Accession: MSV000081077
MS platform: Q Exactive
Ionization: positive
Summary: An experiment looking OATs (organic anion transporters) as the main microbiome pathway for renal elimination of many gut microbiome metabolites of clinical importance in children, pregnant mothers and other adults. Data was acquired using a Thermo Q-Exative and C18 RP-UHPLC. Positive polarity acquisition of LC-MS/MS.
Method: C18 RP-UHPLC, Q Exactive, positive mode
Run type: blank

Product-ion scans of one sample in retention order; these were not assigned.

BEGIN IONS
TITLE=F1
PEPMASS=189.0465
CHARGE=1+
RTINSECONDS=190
144.9821 100
146.9802 83
121.9660 38
123.9643 32
107.9668 21
146.0597 16
147.0630 9
174.0548 5
121.0397 5
103.9556 5
89.0181 4
148.0867 4
149.0821 3
119.0343 3
90.9800 3
175.0123 3
105.9541 3
130.0249 3
108.0226 2
104.0450 2
173.9961 2
181.7850 2
90.0960 2
END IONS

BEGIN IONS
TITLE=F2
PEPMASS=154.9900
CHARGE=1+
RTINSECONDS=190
114.0661 100
114.0912 85
113.0165 37
114.0166 16
112.0178 12
102.0252 7
115.0947 6
134.0466 6
114.0289 6
113.0509 6
115.0695 4
133.0316 4
93.0199 3
90.0007 3
134.0313 3
101.0108 3
115.0864 2
86.0712 2
119.9569 1
126.9718 1
122.0216 1
140.9509 1
111.0303 1
90.0347 1
115.0388 1
END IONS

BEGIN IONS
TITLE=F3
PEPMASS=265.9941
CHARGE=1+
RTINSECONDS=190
186.0185 100
218.9948 50
210.0044 45
177.9668 40
144.9918 37
184.9854 36
163.0017 35
184.0029 22
200.9825 20
205.0241 20
227.0449 18
194.9938 18
225.0287 10
101.9498 10
191.9937 9
237.9998 9
161.9690 9
98.9864 8
219.0148 8
84.9598 7
117.9793 7
135.9809 7
220.0145 7
181.0142 7
243.9881 7
172.9888 7
166.9991 6
160.9861 6
END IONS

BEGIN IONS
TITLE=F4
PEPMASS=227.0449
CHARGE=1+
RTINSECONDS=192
186.0184 100
84.9597 35
163.0025 34
144.9918 27
184.9854 19
125.9861 17
98.9865 15
227.0449 14
186.9807 13
140.0129 11
140.9957 11
139.9878 11
167.0126 10
142.9910 8
116.9970 7
204.0290 7
117.9796 7
161.9693 6
181.0394 6
141.9833 6
116.9717 5
143.9967 5
187.0222 5
186.9563 5
158.0236 5
181.0137 5
119.9751 4
135.0075 4
END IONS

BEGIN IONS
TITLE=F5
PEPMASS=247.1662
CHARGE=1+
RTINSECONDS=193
186.0185 100
163.0026 38
144.9919 32
124.0869 26
84.9597 24
227.0449 15
205.9864 14
205.0242 11
218.9941 10
98.9865 10
125.9861 9
177.9675 8
161.9972 8
140.0129 7
116.9972 6
204.9900 6
204.0292 6
207.1099 5
187.0224 5
182.9700 5
138.9812 5
167.0127 4
181.0133 4
181.0395 4
158.0235 3
195.9766 3
200.9827 3
134.9858 3
END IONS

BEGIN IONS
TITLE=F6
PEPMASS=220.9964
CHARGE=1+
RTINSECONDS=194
105.0335 100
181.0396 15
140.0130 11
158.0238 11
180.0654 11
180.9898 11
98.9866 10
106.0368 7
116.9971 7
135.0077 6
152.9948 6
169.9775 6
111.9682 4
97.9914 4
178.9907 3
139.0179 3
128.9509 3
139.9630 3
157.9744 2
181.0692 2
155.9743 1
162.0547 1
END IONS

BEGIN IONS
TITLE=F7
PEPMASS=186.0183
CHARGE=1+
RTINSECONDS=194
144.9821 100
121.9660 40
146.0602 24
104.0455 14
103.9556 8
76.0395 7
143.9808 5
86.0602 5
84.9598 4
126.0913 4
145.9854 2
146.0808 2
125.1072 1
144.1741 1
166.8425 1
178.9906 1
88.0220 1
129.8730 1
END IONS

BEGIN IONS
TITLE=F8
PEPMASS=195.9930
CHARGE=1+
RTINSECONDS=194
154.9902 100
113.9637 80
131.9742 19
112.9667 7
153.9933 7
155.9930 6
114.9647 3
90.9478 2
178.9908 1
END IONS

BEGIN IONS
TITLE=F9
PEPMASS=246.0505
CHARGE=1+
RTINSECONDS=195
186.0184 100
163.0025 39
144.9919 35
84.9597 21
124.0869 16
203.9915 15
227.0450 13
205.0241 11
205.9868 11
98.9865 9
125.9860 9
204.9891 7
160.0013 7
204.0289 7
140.0128 6
218.9935 6
187.0224 5
177.9668 5
167.0132 5
116.9970 5
161.9968 5
136.9855 5
181.0127 5
180.9752 5
246.0507 4
101.9863 4
158.0238 3
181.0388 3
END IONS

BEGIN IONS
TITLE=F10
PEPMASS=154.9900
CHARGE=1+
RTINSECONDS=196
114.0661 100
114.0913 89
113.0166 24
102.0252 14
114.0165 10
134.0466 8
112.0178 8
93.0195 6
115.0949 6
115.0696 5
113.0509 4
114.0297 3
86.0713 3
133.0322 3
115.0867 2
90.0008 2
111.0302 2
END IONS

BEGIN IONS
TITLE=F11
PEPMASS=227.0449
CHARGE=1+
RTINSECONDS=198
186.0184 100
163.0026 39
84.9598 33
144.9919 29
227.0450 14
98.9865 13
125.9861 12
184.9855 11
140.0129 8
167.0128 8
186.9808 8
116.9971 7
204.0290 7
140.9957 6
186.9561 5
139.9879 5
158.0239 5
187.0220 5
143.9966 4
135.0076 4
102.9702 4
181.0390 4
142.9910 4
181.0132 4
101.9862 4
161.9695 4
117.9797 4
141.9832 3
END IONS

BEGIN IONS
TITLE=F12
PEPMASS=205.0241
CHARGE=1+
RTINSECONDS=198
154.9902 100
113.9637 85
131.9743 23
164.0706 21
186.0184 19
84.9598 13
146.0602 7
201.9906 7
167.0127 7
163.0024 5
125.9856 4
155.9928 4
141.9825 4
124.0866 4
146.0809 4
178.9911 4
168.9931 4
175.8083 3
99.8580 3
END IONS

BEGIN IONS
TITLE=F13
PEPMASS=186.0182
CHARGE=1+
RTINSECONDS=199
144.9821 100
121.9661 50
146.0601 35
104.0453 22
76.0394 8
126.0912 7
103.9556 6
143.9809 6
84.9597 3
167.0129 2
145.9858 2
146.0806 2
86.0603 2
100.0760 2
98.0600 2
126.0546 2
88.0216 1
95.0867 1
84.0442 1
END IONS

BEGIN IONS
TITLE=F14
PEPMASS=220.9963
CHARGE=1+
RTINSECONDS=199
105.0335 100
180.9896 45
111.9682 23
169.9772 19
139.9631 18
181.0396 17
152.9949 16
140.0128 15
98.9865 15
157.9738 14
158.0237 12
180.0652 11
116.9971 10
128.9506 10
135.0074 9
106.0369 7
146.9612 5
129.9790 5
179.9852 4
111.9844 4
97.9912 3
178.9907 3
139.0178 3
153.0108 3
156.9697 3
201.9902 2
216.0186 2
138.9585 1
END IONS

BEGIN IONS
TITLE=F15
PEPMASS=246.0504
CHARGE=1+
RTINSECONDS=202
186.0185 100
163.0026 49
144.9919 40
84.9598 26
218.9938 20
177.9669 18
203.9921 17
98.9866 12
227.0451 10
205.0242 10
125.9861 9
124.0869 9
140.0130 8
116.9970 7
205.9859 7
180.9759 6
181.0134 6
204.0284 6
136.9854 6
200.9832 6
195.9777 5
205.9635 5
101.9864 5
113.9637 5
160.0013 5
187.0220 5
204.9906 4
161.9969 4
END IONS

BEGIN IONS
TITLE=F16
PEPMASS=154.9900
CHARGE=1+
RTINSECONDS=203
114.0662 100
114.0913 97
113.0166 27
102.0251 20
114.0167 11
113.9635 10
154.9902 9
115.0947 8
93.0198 7
134.0464 7
112.0179 7
115.0698 5
113.0507 5
114.0285 4
79.0094 3
101.0109 3
115.0866 3
111.0308 3
90.0008 2
101.0271 2
119.9572 2
122.0220 2
112.0384 1
131.9741 1
133.0318 1
140.9515 1
115.0389 1
115.0504 1
END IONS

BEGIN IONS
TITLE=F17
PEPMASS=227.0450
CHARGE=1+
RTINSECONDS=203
186.0184 100
163.0025 44
84.9597 39
144.9919 32
186.9561 19
184.9856 16
98.9865 14
125.9861 14
227.0450 13
186.9809 9
116.9971 9
163.9402 9
140.9955 9
140.0129 9
167.0127 8
169.9772 8
204.0290 8
139.9877 7
161.9695 6
128.9507 6
117.9797 6
142.9910 6
181.9506 5
181.0136 5
143.9967 5
187.0220 5
158.0236 5
101.9862 5
END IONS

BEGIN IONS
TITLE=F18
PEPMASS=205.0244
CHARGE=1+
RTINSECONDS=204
154.9902 100
113.9637 93
131.9742 23
201.9909 7
84.9598 6
186.0186 6
182.9851 5
164.0704 4
167.0128 4
196.0167 3
143.9967 2
160.9643 2
155.9919 2
125.9857 2
141.9588 2
146.0599 2
159.9695 1
144.9921 1
163.0023 1
114.9663 1
90.9479 1
END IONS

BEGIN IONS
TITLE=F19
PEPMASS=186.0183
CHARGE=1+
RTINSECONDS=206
144.9821 100
121.9661 54
146.0601 22
104.0455 11
76.0396 7
103.9556 7
84.9598 4
143.9806 4
146.0808 2
126.0911 2
126.9715 2
120.9646 2
145.9856 2
119.0140 2
144.0656 1
167.0119 1
86.0599 1
165.9823 1
END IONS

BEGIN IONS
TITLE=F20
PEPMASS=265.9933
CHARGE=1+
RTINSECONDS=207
177.9671 100
210.0047 93
218.9938 70
186.0186 41
163.0025 37
194.9936 37
200.9828 35
191.9942 31
195.9773 28
144.9920 25
237.9991 23
243.9886 21
172.9881 18
113.9635 16
134.9617 15
205.9618 15
166.9994 14
205.0245 14
148.9880 12
90.9477 12
184.9855 12
219.9901 12
246.9885 11
84.9597 10
149.9722 9
178.9887 9
202.9621 9
175.9881 8
END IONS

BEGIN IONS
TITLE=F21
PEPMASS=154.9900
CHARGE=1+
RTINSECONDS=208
114.0913 100
114.0662 94
113.0167 33
113.9637 19
102.0253 16
114.0165 15
154.9901 11
112.0179 9
115.0946 8
131.9741 5
101.0106 5
140.9511 5
91.0004 5
114.0296 4
93.0197 4
90.0007 4
115.0695 4
126.9719 2
89.0018 2
115.0870 2
111.0306 2
86.0712 2
137.9676 2
119.9567 2
122.0220 1
101.0265 1
134.0465 1
99.0062 1
END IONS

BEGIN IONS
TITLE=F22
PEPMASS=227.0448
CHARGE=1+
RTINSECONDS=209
186.0184 100
163.0025 56
186.9561 45
84.9597 44
144.9919 35
184.9855 35
186.9809 24
163.9402 21
140.9956 19
117.9797 18
98.9865 18
161.9694 17
128.9506 17
169.9772 16
139.9877 16
125.9860 13
142.9910 13
163.9646 12
119.9751 12
181.9507 12
227.0451 10
140.0128 10
116.9971 10
141.9832 10
116.9720 9
114.9562 9
204.9663 9
167.0126 8
END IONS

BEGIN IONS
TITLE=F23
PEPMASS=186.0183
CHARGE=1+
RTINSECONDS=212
144.9821 100
121.9661 70
146.0599 40
104.0456 14
103.9552 12
126.0913 8
84.9598 7
76.0395 7
143.9806 3
146.0803 3
126.9716 3
108.0232 3
86.0601 3
103.0501 2
123.0795 2
143.1174 2
165.9815 2
138.9794 2
167.9982 2
120.9648 2
167.0128 2
177.0037 2
87.8785 2
125.1076 1
145.9826 1
97.9437 1
133.1007 1
140.9503 1
END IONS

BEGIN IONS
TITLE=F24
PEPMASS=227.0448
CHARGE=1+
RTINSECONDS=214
186.0184 100
163.0025 77
186.9562 59
84.9597 44
144.9919 43
163.9402 42
184.9853 30
128.9506 24
181.9507 24
186.9811 20
169.9772 20
161.9695 19
98.9865 17
117.9797 15
204.9667 14
140.9957 14
125.9861 13
163.9641 13
139.9877 12
142.9910 12
119.9752 11
146.9613 11
116.9970 11
140.0130 10
116.9719 9
227.0449 9
181.0132 9
141.9830 8
END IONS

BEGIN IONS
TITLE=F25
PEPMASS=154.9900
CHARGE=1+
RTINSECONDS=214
114.0661 100
114.0913 97
113.0166 25
113.9637 21
102.0251 13
154.9904 11
114.0166 8
112.0179 7
90.0008 7
131.9741 6
115.0948 5
114.0299 5
115.0696 5
93.0198 4
140.9508 4
101.0109 3
126.9722 3
115.0873 2
86.0714 2
91.0005 2
115.0500 2
119.9573 1
111.0304 1
99.0057 1
90.9478 1
137.9678 1
115.0625 1
134.0463 1
END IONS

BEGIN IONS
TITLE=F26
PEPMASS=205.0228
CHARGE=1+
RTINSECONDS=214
113.9636 100
154.9901 90
131.9741 36
139.9820 9
182.9846 8
84.9598 7
155.9922 6
164.0709 6
201.9901 5
159.9689 3
146.0592 2
90.9477 2
184.9935 2
114.9653 2
141.9585 2
141.9781 2
186.0183 2
167.0135 2
196.0171 2
116.9740 2
145.9775 2
125.9638 2
126.9719 2
163.0017 2
125.9863 2
178.9745 1
98.9868 1
175.9917 1
END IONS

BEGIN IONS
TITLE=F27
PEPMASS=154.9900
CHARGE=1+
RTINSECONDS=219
114.0912 100
114.0661 93
113.9636 35
154.9902 18
113.0166 18
131.9741 12
102.0252 9
115.0945 8
114.0166 7
90.0009 6
112.0177 5
115.0695 5
101.0112 4
114.0297 4
90.9476 4
140.9509 3
99.0059 3
115.0390 2
126.9722 2
86.0713 2
115.0872 1
93.0197 1
89.0020 1
111.0303 1
END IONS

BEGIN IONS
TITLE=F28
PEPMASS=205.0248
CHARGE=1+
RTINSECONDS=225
113.9636 100
154.9904 63
139.9818 58
131.9744 41
164.0704 27
146.0602 26
104.0452 7
141.9588 5
155.9754 5
162.9999 5
84.9596 5
182.9854 5
141.9785 4
155.9930 4
163.9882 4
186.0186 4
91.9276 4
90.9479 4
END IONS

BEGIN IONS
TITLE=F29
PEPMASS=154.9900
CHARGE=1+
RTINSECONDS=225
114.0913 100
114.0662 81
113.9637 26
154.9901 11
113.0166 10
131.9742 8
115.0946 7
114.0168 4
102.0252 4
114.0300 4
90.9475 3
115.0696 3
101.0107 3
90.0007 3
112.0179 3
93.0202 2
115.0867 2
115.0500 2
86.0713 2
115.0626 1
96.0808 1
END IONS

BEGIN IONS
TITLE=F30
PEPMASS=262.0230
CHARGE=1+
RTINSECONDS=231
193.0018 100
149.9961 69
174.9911 68
160.9644 50
132.9694 48
216.0180 47
178.9749 45
131.9854 38
201.9909 32
116.9746 30
89.9637 28
220.9969 22
175.9752 19
155.9854 19
173.9960 14
157.9649 12
150.9797 11
173.0124 11
198.9912 10
114.9587 10
194.0026 6
113.9634 6
134.9847 5
175.9911 4
217.0198 2
202.9910 2
158.0009 2
179.9755 2
END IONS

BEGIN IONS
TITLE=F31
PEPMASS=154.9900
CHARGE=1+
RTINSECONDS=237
114.0913 100
114.0662 86
113.9636 22
115.0946 9
131.9740 8
154.9902 7
102.0252 6
113.0163 4
115.0501 4
90.0007 3
115.0694 3
114.0297 3
115.0387 3
90.9476 3
115.0867 2
101.0105 1
114.0163 1
93.0200 1
86.0712 1
END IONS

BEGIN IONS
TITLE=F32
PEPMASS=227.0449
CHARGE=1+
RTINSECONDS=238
163.0026 100
186.0185 53
163.9403 53
186.9562 48
144.9918 45
84.9597 44
181.9507 33
128.9507 30
98.9865 16
146.9613 14
161.9694 14
116.9970 13
169.9772 12
117.9797 10
163.9635 10
181.0136 10
105.9349 10
101.9862 10
204.9664 9
102.9702 9
184.9857 8
119.9750 8
135.0076 7
125.9857 7
186.9808 7
135.9456 7
140.9956 5
123.9450 5
END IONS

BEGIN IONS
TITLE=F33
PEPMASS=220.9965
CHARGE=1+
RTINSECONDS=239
105.0335 100
111.9684 25
139.9633 21
157.9739 19
180.9895 17
180.0655 10
129.9786 8
106.0369 7
132.9693 6
149.9962 6
152.9946 5
116.9972 5
98.9864 5
160.9641 4
89.9637 3
193.0017 3
116.9747 3
131.9850 3
135.0075 2
156.9697 2
169.9769 2
178.1224 1
140.0127 1
158.0233 1
162.0542 1
128.9506 1
178.9746 1
146.9608 1
END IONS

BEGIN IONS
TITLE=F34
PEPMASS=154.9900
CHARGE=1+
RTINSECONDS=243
114.0913 100
114.0661 88
113.9637 14
115.0946 8
131.9739 7
102.0253 7
115.0694 5
154.9899 5
113.0166 5
114.0297 4
115.0501 3
114.0165 3
115.0865 3
115.0391 2
90.0010 2
86.0713 1
90.9475 1
79.0545 1
END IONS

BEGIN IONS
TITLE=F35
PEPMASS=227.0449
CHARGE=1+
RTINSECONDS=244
163.0025 100
186.0184 55
84.9597 52
163.9402 49
144.9919 48
186.9559 41
181.9507 29
128.9506 24
98.9864 19
116.9970 14
146.9613 14
181.0131 11
161.9693 11
204.9668 10
169.9773 10
117.9798 10
101.9863 10
135.0076 10
105.9346 9
102.9701 9
184.9858 7
163.9626 7
125.9866 6
123.9451 5
135.9453 5
119.9751 5
119.9968 5
114.9561 5
END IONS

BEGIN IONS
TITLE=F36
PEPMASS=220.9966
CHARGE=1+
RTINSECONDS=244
105.0335 100
111.9684 19
139.9631 15
157.9740 15
180.9898 13
180.0653 12
106.0367 10
129.9788 6
116.9969 5
132.9695 4
98.9865 4
135.0077 4
158.0239 4
149.9961 4
89.9637 3
169.9773 3
128.9507 3
116.9743 3
140.0130 2
193.0028 2
174.9914 2
152.9953 2
201.9906 1
119.0492 1
216.0179 1
156.9693 1
178.9747 1
131.9850 1
END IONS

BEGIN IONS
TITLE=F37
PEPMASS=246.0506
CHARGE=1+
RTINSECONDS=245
163.0026 100
144.9920 56
186.0185 55
177.9670 51
84.9598 28
218.9938 18
205.0242 17
195.9773 16
98.9865 15
205.9619 12
181.0133 12
90.9477 11
180.9754 11
116.9970 9
203.9912 8
124.0870 7
182.9708 7
101.9860 7
136.9855 6
134.9605 6
135.0079 5
200.9826 5
90.9715 5
138.9809 5
125.9863 4
205.9865 4
83.0604 4
102.9703 4
END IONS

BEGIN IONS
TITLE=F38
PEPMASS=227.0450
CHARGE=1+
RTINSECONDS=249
163.0025 100
186.0185 78
84.9597 55
144.9919 55
163.9402 41
186.9561 38
181.9507 24
98.9865 22
128.9507 20
116.9970 15
181.0134 12
102.9702 10
135.0077 10
161.9695 10
125.9862 9
146.9612 9
101.9863 9
204.9671 9
169.9772 8
117.9797 7
184.9862 7
105.9350 7
163.9628 6
204.0288 6
140.0128 6
119.9750 5
158.0237 5
123.9454 5
END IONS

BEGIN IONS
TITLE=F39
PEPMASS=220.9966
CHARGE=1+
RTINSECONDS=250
105.0335 100
111.9682 14
180.0654 12
139.9630 11
157.9737 8
180.9892 8
106.0367 6
98.9866 6
116.9970 6
135.0078 5
158.0234 4
169.9773 4
129.9787 4
128.9507 4
140.0131 3
149.9959 3
193.0015 3
181.0390 2
152.9947 2
132.9696 2
89.9637 1
174.9911 1
178.9757 1
97.9913 1
END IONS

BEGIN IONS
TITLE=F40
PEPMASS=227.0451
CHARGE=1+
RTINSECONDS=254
163.0025 100
186.0184 73
84.9597 53
144.9919 48
186.9560 41
163.9401 38
181.9507 18
128.9507 18
98.9865 17
116.9971 16
146.9611 11
169.9771 11
181.0132 10
135.0074 10
102.9702 9
125.9862 9
101.9863 8
161.9697 7
204.0289 7
184.9851 6
105.9347 6
204.9671 6
140.0124 5
117.9797 5
90.9764 5
163.9650 5
135.9453 5
119.9752 4
END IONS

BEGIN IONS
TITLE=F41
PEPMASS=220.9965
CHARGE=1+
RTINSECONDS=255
105.0335 100
180.0652 13
106.0368 11
111.9683 8
180.9892 7
98.9865 7
139.9630 6
158.0231 5
157.9741 5
135.0078 5
116.9972 4
140.0126 4
169.9777 3
128.9506 2
181.0691 1
146.9612 1
181.0394 1
129.9791 1
156.9706 1
135.0439 1
95.0492 1
162.0553 1
132.9695 1
END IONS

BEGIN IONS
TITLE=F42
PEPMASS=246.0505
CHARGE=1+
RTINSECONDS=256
163.0026 100
186.0184 81
144.9919 57
177.9670 39
84.9597 32
218.9937 18
205.0243 18
98.9866 16
124.0868 15
195.9773 14
181.0127 12
205.9621 12
116.9970 9
101.9859 8
90.9478 8
180.9757 8
203.9920 7
200.9830 7
204.0294 6
135.0075 5
182.9709 5
140.0128 5
102.9704 5
136.9856 5
205.9866 4
125.9861 4
160.0015 4
227.0446 4
END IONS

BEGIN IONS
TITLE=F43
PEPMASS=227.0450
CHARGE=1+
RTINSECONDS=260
163.0026 100
186.0185 94
84.9597 65
144.9919 55
186.9561 35
163.9402 33
98.9866 21
181.9506 19
125.9861 16
116.9970 15
128.9506 14
135.0077 12
181.0128 11
169.9771 10
184.9852 10
117.9797 8
204.0286 8
146.9616 8
204.9672 8
227.0444 8
101.9862 8
102.9700 7
161.9690 7
140.0126 7
143.9969 6
163.9646 6
186.9812 6
158.0237 5
END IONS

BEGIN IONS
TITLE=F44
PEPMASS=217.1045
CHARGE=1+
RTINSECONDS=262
217.1047 100
158.1543 16
135.0026 13
158.0025 12
177.0091 5
167.0242 4
149.0137 4
151.9383 4
174.9536 4
84.9599 3
118.0754 3
158.0802 3
END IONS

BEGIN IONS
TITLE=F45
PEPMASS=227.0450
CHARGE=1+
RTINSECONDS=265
163.0026 100
186.0184 96
84.9598 55
144.9919 53
186.9561 34
163.9402 28
98.9865 23
181.9506 19
128.9507 17
116.9970 14
184.9855 12
125.9861 12
181.0131 11
135.0075 10
169.9773 10
146.9614 10
186.9808 9
204.0296 8
101.9864 8
204.9670 8
161.9693 8
102.9701 8
117.9799 8
227.0451 7
140.9964 6
105.9344 6
163.9636 6
140.0131 6
END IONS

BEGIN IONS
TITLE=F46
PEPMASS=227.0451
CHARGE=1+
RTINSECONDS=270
186.0186 100
163.0027 73
84.9598 42
144.9918 38
186.9562 26
98.9866 19
163.9404 19
184.9857 15
125.9863 15
116.9972 13
186.9807 12
128.9507 11
140.9957 10
161.9693 10
181.9508 10
117.9798 10
169.9772 9
227.0450 8
163.9647 8
135.0077 7
181.0130 7
119.9754 7
140.0131 7
102.9703 7
204.0294 6
101.9862 6
146.9613 6
141.9833 6
END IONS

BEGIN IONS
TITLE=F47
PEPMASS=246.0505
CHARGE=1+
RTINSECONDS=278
186.0187 100
163.0027 75
124.0870 63
144.9921 49
203.9916 38
205.9869 32
177.9671 30
180.9755 30
218.9939 27
84.9598 26
136.9855 18
205.0243 17
182.9706 17
160.0019 15
98.9866 15
227.0456 11
138.9808 11
204.0291 10
195.9778 10
200.9822 8
116.9972 8
205.9625 8
133.9622 8
101.9863 8
161.9969 7
140.0131 7
181.0136 4
102.9702 4
END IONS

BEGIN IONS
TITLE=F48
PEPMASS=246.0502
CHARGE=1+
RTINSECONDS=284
186.0186 100
124.0869 69
203.9913 65
163.0027 64
144.9920 42
205.9869 41
180.9757 27
136.9855 26
182.9710 23
84.9598 23
160.0019 22
218.9943 18
177.9674 16
161.9969 15
138.9806 15
98.9866 12
133.9618 11
132.9908 10
227.0448 10
204.9902 9
199.0121 9
162.9650 9
195.9779 8
125.9861 8
205.0243 8
204.0301 5
187.0224 4
107.9588 4
END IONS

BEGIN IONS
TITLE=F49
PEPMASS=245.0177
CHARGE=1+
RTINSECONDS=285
203.9914 100
186.0187 85
163.0028 55
180.9754 43
136.9857 40
144.9920 40
160.0017 35
162.9650 17
245.0184 17
84.9599 15
132.9907 14
98.9865 12
133.9624 11
204.9908 11
199.0126 11
205.0247 11
157.9860 11
227.0452 10
114.9801 9
204.0298 8
118.9749 5
150.9650 5
116.9970 5
198.9855 5
175.9963 5
201.9914 4
173.9810 4
125.9859 4
END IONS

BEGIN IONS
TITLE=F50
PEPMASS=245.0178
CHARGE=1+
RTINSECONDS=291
203.9915 100
186.0186 45
180.9757 44
160.0016 42
136.9854 38
163.0027 28
144.9923 22
245.0173 18
162.9651 16
132.9904 15
84.9598 13
157.9858 12
199.0130 12
114.9800 11
204.9919 10
133.9619 10
107.9589 8
173.9804 8
150.9644 8
91.9639 7
134.9702 7
118.9752 6
98.9866 4
175.9957 3
202.9926 3
125.9860 3
174.9889 3
158.9941 3
END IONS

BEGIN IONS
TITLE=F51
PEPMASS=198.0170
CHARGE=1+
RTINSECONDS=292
156.9908 100
115.9641 98
158.1541 76
133.9747 21
132.9904 17
114.9801 9
102.0913 5
154.9902 5
157.9937 3
174.0168 2
100.0756 2
198.0171 2
97.9917 2
112.0760 2
113.9639 2
142.9413 1
92.9483 1
END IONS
